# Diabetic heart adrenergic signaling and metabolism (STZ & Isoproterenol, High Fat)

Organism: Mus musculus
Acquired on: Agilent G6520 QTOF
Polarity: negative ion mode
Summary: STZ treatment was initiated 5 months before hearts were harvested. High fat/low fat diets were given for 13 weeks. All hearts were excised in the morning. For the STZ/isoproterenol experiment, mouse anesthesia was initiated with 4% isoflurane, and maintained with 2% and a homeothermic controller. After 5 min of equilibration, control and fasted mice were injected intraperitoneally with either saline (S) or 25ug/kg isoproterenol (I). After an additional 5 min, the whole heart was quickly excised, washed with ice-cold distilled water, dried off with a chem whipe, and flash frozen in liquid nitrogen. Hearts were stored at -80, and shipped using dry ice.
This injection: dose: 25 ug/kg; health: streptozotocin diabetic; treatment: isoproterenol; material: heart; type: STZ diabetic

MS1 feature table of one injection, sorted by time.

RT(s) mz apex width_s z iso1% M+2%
266 938.955 8.9e2 87 - - -
267 224.052 1.4e3 17 - - -
267 826.501 1.2e3 4 - - -
267 176.031 9.9e2 10 - - -
268 325.294 2.9e3 26 - - -
268 271.091 1.8e3 13 - - -
268 359.206 1.7e3 20 - - -
268 407.139 1.4e3 77 - - -
268 959.587 1.0e3 30 - - -
269 309.192 4.2e3 24 - - -
269 406.140 2.9e3 54 - - -
269 599.208 2.4e3 91 - - -
269 557.337 1.2e3 13 - - -
269 151.009 8.3e2 32 - - -
270 214.177 1.7e3 14 - - -
270 125.015 1.5e3 19 - - -
270 120.030 1.3e3 27 - - -
270 233.143 1.2e3 14 - - -
270 313.226 9.2e2 11 - - -
271 283.016 1.6e3 36 - - -
271 229.134 1.6e3 7 - - -
271 361.220 1.1e3 16 - - -
271 134.885 1.0e3 28 - - -
272 299.186 3.7e3 13 1 28 -
272 211.158 1.7e3 15 - - -
272 588.444 1.1e3 30 - - -
272 319.064 1.1e3 27 - - -
272 971.557 1.1e3 19 1 74 43
273 168.016 1.4e3 23 - - -
273 157.113 1.2e3 19 - - -
273 302.203 1.0e3 12 - - -
273 147.987 8.9e2 63 - - -
274 269.113 3.9e3 24 1 14 -
275 922.603 3.5e3 29 1 42 -
275 409.289 2.8e3 16 1 27 -
275 479.154 9.9e2 40 - - -
276 299.241 3.9e3 19 1 19 -
276 341.057 2.6e3 25 - - -
276 344.117 1.2e3 17 - - -
276 677.514 8.5e2 40 - - -
277 131.056 4.3e3 69 - - -
277 265.167 2.3e3 11 - - -
277 452.120 1.1e3 37 - - -
277 249.170 8.6e2 19 - - -
278 285.088 2.9e3 65 - - -
278 145.991 2.1e3 16 - - -
278 443.114 1.2e3 37 - - -
278 971.564 9.1e2 19 - - -
279 365.220 1.1e3 12 - - -
280 465.138 1.2e3 11 - - -
281 407.274 3.1e3 18 1 30 -
281 222.141 9.7e2 19 - - -
282 383.277 1.1e3 13 - - -
282 357.027 8.5e2 17 - - -
282 442.123 8.3e2 33 - - -
283 1121.981 9.4e2 348 - - -
283 313.223 8.3e2 17 - - -
284 145.992 2.4e3 47 - - -
285 1033.954 1.0e3 17 - - -
286 112.978 1.6e3 15 - - -
286 168.012 1.3e3 20 - - -
286 109.022 1.1e3 9 - - -
286 271.094 1.0e3 7 - - -
286 391.271 8.8e2 7 - - -
287 335.207 8.7e2 12 - - -
288 170.001 1.2e3 61 - - -
288 529.308 8.8e2 15 - - -
289 97.021 1.5e3 68 - - -
289 570.443 1.2e3 57 - - -
290 147.036 2.8e3 27 - - -
290 940.560 2.1e3 29 1 62 -
291 898.459 2.7e3 65 1 54 -
291 600.211 1.1e3 21 - - -
292 195.127 3.3e3 20 - - -
292 288.068 1.9e3 27 - - -
292 359.123 9.3e2 11 - - -
293 165.065 3.9e3 25 - - -
293 343.055 1.1e3 28 - - -
293 343.106 9.8e2 12 - - -
293 465.141 9.8e2 9 - - -
294 900.459 2.4e3 59 - - -
295 283.016 1.0e3 7 - - -
295 300.075 8.8e2 37 - - -
295 141.008 8.4e2 56 - - -
296 228.069 3.9e3 42 - - -
296 269.119 1.6e3 26 - - -
297 993.547 2.8e3 59 - - -
297 269.225 2.0e3 13 - - -
297 236.093 1.9e3 19 - - -
297 264.044 1.4e3 36 - - -
297 378.075 1.0e3 12 - - -
297 527.294 1.0e3 23 - - -
298 185.143 4.1e3 18 1 15 -
298 381.113 9.7e2 18 - - -
299 1088.636 1.6e3 46 - - -
299 594.486 9.3e2 34 - - -
299 228.194 8.6e2 14 - - -
299 90.038 8.6e2 27 - - -
300 168.997 2.4e3 36 - - -
300 267.151 2.4e3 10 - - -
300 150.032 1.4e3 30 - - -
300 1033.602 1.0e3 37 1 70 -
301 220.134 1.9e3 14 - - -
301 98.000 1.7e3 34 - - -
301 173.977 1.6e3 14 - - -
301 251.185 1.2e3 19 - - -
301 271.088 1.2e3 16 - - -
301 287.149 9.8e2 14 - - -
302 271.213 3.4e3 22 1 18 -
302 994.551 1.7e3 62 1 83 -
302 361.223 1.3e3 29 - - -
302 337.222 8.5e2 28 - - -
303 901.464 1.0e3 62 - - -
303 245.966 9.6e2 34 - - -
303 465.145 8.6e2 10 - - -
303 359.113 8.6e2 15 - - -
304 869.527 1.6e3 31 - - -
304 301.076 1.2e3 19 - - -
304 1069.579 9.9e2 23 - - -
305 341.060 2.7e3 33 - - -
305 436.146 2.7e3 52 - - -
305 267.154 2.0e3 7 - - -
305 762.548 1.0e3 36 - - -
305 534.468 9.6e2 52 - - -
305 272.215 9.3e2 17 - - -
306 126.012 1.2e3 33 - - -
306 213.954 1.2e3 12 - - -
306 127.006 1.1e3 25 - - -
306 287.143 1.0e3 13 - - -
306 752.523 9.7e2 14 - - -
307 917.636 9.8e2 63 - - -
308 978.943 3.6e3 11 - - -
308 318.047 1.1e3 23 - - -
308 257.221 1.1e3 6 - - -
309 284.101 4.7e3 66 - - -
309 751.428 1.8e3 26 - - -
309 271.092 1.2e3 29 - - -
309 228.192 8.7e2 22 - - -
310 241.081 1.5e3 23 - - -
310 1051.029 1.4e3 72 - - -
310 452.117 1.0e3 23 - - -
311 847.593 1.2e3 61 - - -
311 1089.636 9.7e2 36 - - -
311 893.552 8.8e2 17 1 65 -
312 501.279 1.6e3 19 - - -
312 832.597 1.4e3 53 1 72 -
312 473.163 1.4e3 34 - - -
312 381.108 1.2e3 17 - - -
312 311.113 8.4e2 13 - - -
313 769.484 3.1e3 39 - - -
314 772.492 3.7e3 42 1 34 -
314 745.461 2.5e3 72 1 76 -
314 239.984 1.1e3 10 - - -
315 183.128 3.7e3 16 - - -
315 794.516 1.1e3 11 - - -
315 113.045 8.7e2 32 - - -
316 89.036 2.5e3 53 - - -
316 770.482 1.6e3 37 - - -
316 343.099 9.8e2 6 - - -
316 937.969 8.6e2 13 - - -
317 301.075 1.1e3 13 - - -
317 359.106 1.1e3 13 - - -
317 189.011 9.1e2 23 - - -
318 804.520 3.3e3 79 - - -
318 719.439 2.1e3 74 - - -
318 185.107 1.1e3 17 - - -
318 763.540 9.9e2 66 - - -
318 780.518 9.8e2 7 - - -
318 113.016 9.7e2 15 - - -
319 169.113 2.0e3 22 - - -
319 378.072 1.3e3 32 - - -
319 285.254 1.0e3 11 - - -
320 962.609 2.0e3 50 1 38 -
320 499.264 1.6e3 26 - - -
321 168.010 9.0e2 13 - - -
322 212.052 1.7e3 28 - - -
322 287.148 1.1e3 14 - - -
323 737.505 1.4e3 67 - - -
323 780.527 1.1e3 6 - - -
324 961.604 3.0e3 48 - - -
325 211.121 3.6e3 20 - - -
326 751.492 2.5e3 16 - - -
326 269.227 1.6e3 30 - - -
326 496.141 1.6e3 19 - - -
326 115.055 1.1e3 32 - - -
326 149.037 1.0e3 41 - - -
326 752.428 9.8e2 8 - - -
327 198.062 8.8e2 8 - - -
327 739.510 8.6e2 42 - - -
327 150.031 8.5e2 12 - - -
328 501.224 1.1e3 27 - - -
328 455.103 1.0e3 36 - - -
328 331.251 9.3e2 5 - - -
329 406.139 2.7e3 201 - - -
329 315.237 2.3e3 22 1 31 -
329 760.462 1.2e3 59 - - -
329 287.144 1.2e3 13 - - -
330 762.540 1.1e3 15 - - -
330 1075.610 9.6e2 35 - - -
330 239.151 9.5e2 9 - - -
